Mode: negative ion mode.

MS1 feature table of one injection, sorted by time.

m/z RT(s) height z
749.028 245 1.4e1 -
302.793 245 1.3e1 -
740.055 245 7.1e0 -
133.016 246 1.5e1 -
246.942 247 2.0e1 -
306.793 247 1.3e1 -
655.083 247 4.5e0 -
116.928 249 1.6e1 -
144.896 250 2.0e1 -
146.902 250 1.7e1 -
304.785 250 1.5e1 -
148.903 250 1.2e1 -
248.943 251 1.6e1 -
600.091 256 1.9e1 -
816.005 257 1.8e1 -
302.791 259 1.4e1 -
142.893 259 1.1e1 -
763.269 260 1.6e1 -
250.948 261 1.9e1 -
565.162 261 1.7e1 -
752.033 262 1.8e1 -
247.943 262 1.3e1 -
550.290 262 1.2e1 -
148.906 262 8.8e0 -
531.280 262 6.1e0 -
143.898 263 1.5e1 -
695.356 264 1.8e1 -
310.787 264 1.1e1 -
600.215 265 9.1e0 -
140.903 266 1.5e1 -
176.852 266 1.1e1 -
308.784 266 8.6e0 -
103.921 266 7.1e0 -
246.940 270 1.9e1 -
115.922 270 1.3e1 -
246.860 271 1.1e1 -
589.218 272 9.1e0 -
755.037 274 1.9e1 -
176.844 274 1.7e1 -
748.063 275 2.2e1 -
